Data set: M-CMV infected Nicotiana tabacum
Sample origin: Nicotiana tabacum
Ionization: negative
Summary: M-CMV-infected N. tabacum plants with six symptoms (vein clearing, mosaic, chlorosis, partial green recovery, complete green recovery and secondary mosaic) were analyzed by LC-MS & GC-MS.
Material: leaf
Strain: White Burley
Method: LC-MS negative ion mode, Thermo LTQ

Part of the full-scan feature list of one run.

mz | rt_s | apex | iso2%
291.3 | 320 | 9.1e3 | -
539.5 | 320 | 5.4e3 | -
297.4 | 321 | 5.8e4 | -
541.5 | 321 | 5.3e3 | 23
372.9 | 321 | 4.7e4 | 14
309.3 | 321 | 1.8e4 | -
593.2 | 321 | 1.5e4 | -
613.5 | 321 | 8.7e3 | -
395.0 | 321 | 6.8e3 | -
311.3 | 321 | 1.7e5 | 8
677.2 | 321 | 2.0e4 | -
627.6 | 321 | 1.6e4 | 21
577.4 | 321 | 9.2e3 | -
395.2 | 321 | 5.9e3 | -
269.4 | 322 | 2.1e4 | -
685.6 | 322 | 6.3e3 | -
913.4 | 322 | 7.2e4 | -
641.6 | 322 | 3.7e4 | 13
431.4 | 322 | 8.8e3 | -
320.5 | 322 | 7.9e3 | -
421.4 | 322 | 5.8e3 | -
235.3 | 322 | 5.2e3 | -
254.4 | 323 | 5.7e6 | 1
509.4 | 323 | 1.6e5 | -
507.5 | 323 | 3.4e4 | -
657.5 | 323 | 3.0e4 | -
300.3 | 323 | 1.1e4 | -
321.4 | 323 | 1.1e4 | -
353.3 | 323 | 9.6e3 | -
699.6 | 323 | 8.6e3 | -
745.5 | 323 | 8.2e3 | -
511.5 | 323 | 8.0e3 | -
700.5 | 323 | 7.7e3 | -
835.7 | 323 | 7.1e3 | -
250.6 | 323 | 5.5e3 | -
253.5 | 323 | 8.0e5 | -
252.6 | 323 | 1.3e5 | -
505.3 | 323 | 6.4e4 | -
655.5 | 323 | 5.7e4 | -
251.6 | 323 | 1.8e4 | -
227.3 | 324 | 1.0e5 | 3
647.5 | 324 | 1.1e4 | 10
654.6 | 324 | 5.2e3 | -
277.3 | 324 | 1.7e5 | -
397.3 | 324 | 8.2e3 | -
669.6 | 325 | 9.0e4 | 11
334.5 | 325 | 1.4e4 | -
295.4 | 325 | 1.1e4 | -
912.8 | 325 | 9.6e3 | -
409.2 | 325 | 4.9e3 | -
325.3 | 325 | 2.3e5 | 10
386.9 | 325 | 4.3e4 | 9
667.6 | 325 | 7.1e3 | -
668.7 | 325 | 5.1e3 | -
293.3 | 325 | 2.2e4 | -
221.3 | 325 | 1.3e4 | -
386.2 | 325 | 5.9e3 | -
841.7 | 325 | 5.1e3 | -
683.7 | 326 | 1.8e4 | -
681.6 | 326 | 1.7e4 | -
834.7 | 326 | 1.4e4 | -
301.4 | 326 | 2.6e4 | -
922.9 | 326 | 8.5e3 | -
244.3 | 326 | 7.5e3 | -
695.6 | 327 | 2.0e4 | -
909.2 | 327 | 6.0e3 | -
455.4 | 327 | 5.8e3 | -
372.9 | 327 | 5.7e3 | -
595.4 | 327 | 5.3e3 | -
485.3 | 327 | 5.7e4 | 9
507.4 | 327 | 4.1e4 | 6
271.4 | 327 | 3.6e4 | -
270.7 | 327 | 2.7e4 | -
833.7 | 327 | 2.5e4 | -
433.4 | 327 | 2.0e4 | 13
269.4 | 327 | 1.9e4 | -
697.6 | 327 | 1.4e4 | -
923.6 | 328 | 4.7e4 | -
297.4 | 328 | 1.7e4 | -
157.2 | 328 | 7.3e3 | -
262.4 | 328 | 5.3e3 | -
481.5 | 328 | 1.2e5 | 12
241.3 | 328 | 4.1e4 | -
242.3 | 328 | 1.5e4 | -
555.5 | 328 | 8.4e3 | 19
709.6 | 328 | 8.3e3 | -
935.4 | 329 | 1.1e5 | -
926.6 | 329 | 8.8e3 | -
752.5 | 329 | 8.0e3 | -
823.7 | 329 | 5.0e3 | -
339.4 | 329 | 1.1e5 | 7
279.4 | 329 | 9.6e4 | -
401.0 | 329 | 1.5e4 | -
394.4 | 329 | 1.3e4 | -
400.3 | 329 | 6.3e3 | -
396.6 | 329 | 5.1e3 | -
924.6 | 330 | 3.8e4 | -
819.7 | 330 | 3.0e4 | 21
753.4 | 330 | 9.4e3 | -
495.4 | 330 | 7.4e3 | -
371.3 | 330 | 6.8e3 | -
337.5 | 330 | 5.7e3 | -
291.5 | 330 | 5.6e3 | -
645.2 | 330 | 5.6e3 | -
829.9 | 330 | 5.1e3 | -
369.4 | 330 | 4.9e3 | -
485.5 | 330 | 8.8e3 | -
471.5 | 330 | 8.0e3 | -
910.4 | 330 | 6.0e3 | -
909.3 | 330 | 6.0e3 | -
675.4 | 331 | 1.2e5 | 10
205.3 | 331 | 3.0e4 | -
185.1 | 331 | 1.8e4 | -
751.5 | 331 | 1.5e4 | -
683.7 | 331 | 1.4e4 | -
409.4 | 331 | 9.8e3 | -
267.4 | 331 | 7.5e3 | -
957.4 | 331 | 5.0e3 | -
483.4 | 332 | 4.4e4 | -
489.3 | 332 | 4.2e4 | 7
186.1 | 332 | 2.3e4 | -
373.4 | 332 | 9.6e3 | -
367.5 | 332 | 8.5e3 | -
461.5 | 332 | 8.0e3 | -
632.7 | 332 | 5.5e3 | -
286.6 | 332 | 2.6e5 | -
305.3 | 332 | 1.2e5 | 4
285.5 | 332 | 6.3e4 | -
712.6 | 332 | 6.1e4 | 13
284.5 | 332 | 1.2e4 | -
748.6 | 332 | 1.0e4 | -
381.4 | 332 | 7.4e3 | -
333.5 | 332 | 1.8e4 | -
357.4 | 332 | 6.5e3 | -
725.6 | 332 | 6.2e3 | -
726.6 | 332 | 5.3e3 | -
843.7 | 332 | 4.9e3 | -
675.4 | 333 | 1.4e5 | 9
697.6 | 333 | 2.4e4 | 27
396.4 | 333 | 1.6e4 | -
512.2 | 333 | 7.7e3 | -
601.3 | 333 | 5.4e3 | -
587.3 | 333 | 4.9e3 | -
255.4 | 333 | 1.2e6 | 2
473.5 | 333 | 5.1e5 | 6
534.9 | 333 | 6.0e4 | -
741.6 | 333 | 1.3e4 | -
918.5 | 333 | 7.6e3 | 29
533.8 | 333 | 7.5e3 | -
805.5 | 333 | 7.5e3 | -
917.5 | 333 | 6.1e3 | -
721.6 | 333 | 5.2e3 | -
509.4 | 334 | 2.2e4 | -
301.2 | 334 | 7.3e3 | -
909.7 | 334 | 5.0e3 | -
772.8 | 334 | 6.9e3 | -
839.6 | 335 | 4.1e4 | 17
495.5 | 335 | 9.0e3 | -
352.6 | 335 | 8.4e3 | -
916.5 | 335 | 1.4e4 | -
476.5 | 335 | 8.0e3 | -
281.4 | 335 | 3.5e5 | -
513.3 | 335 | 9.5e4 | -
485.5 | 336 | 2.3e4 | -
489.4 | 336 | 8.0e3 | -
313.5 | 336 | 5.6e3 | -
106.9 | 336 | 5.2e3 | -
685.6 | 336 | 1.3e4 | -
437.4 | 336 | 9.0e3 | -
915.4 | 337 | 2.6e4 | -
791.6 | 337 | 1.5e4 | -
831.0 | 337 | 7.3e3 | -
302.6 | 337 | 4.4e4 | 4
677.4 | 337 | 1.4e4 | -
299.4 | 337 | 1.2e4 | -
301.5 | 337 | 9.4e3 | -
615.5 | 337 | 5.6e3 | 28
347.5 | 338 | 3.7e4 | -
727.6 | 338 | 1.9e4 | 13
750.7 | 338 | 9.9e3 | -
471.6 | 338 | 9.2e3 | -
617.5 | 338 | 6.2e3 | -
372.8 | 338 | 5.0e3 | -
363.4 | 338 | 4.9e3 | -
345.4 | 338 | 4.0e5 | -
476.5 | 338 | 7.5e3 | -
331.4 | 339 | 2.2e5 | -
513.3 | 339 | 7.7e4 | -
349.3 | 339 | 1.9e4 | -
829.9 | 339 | 9.9e3 | -
746.7 | 339 | 5.4e3 | -
269.4 | 339 | 4.3e4 | -
485.5 | 339 | 3.7e4 | 9
339.5 | 339 | 8.4e3 | -
329.3 | 339 | 6.8e3 | -
381.1 | 339 | 5.0e3 | -
219.2 | 340 | 8.5e4 | 2
459.6 | 340 | 1.0e4 | -
816.5 | 340 | 9.7e3 | -
836.1 | 340 | 5.1e3 | -
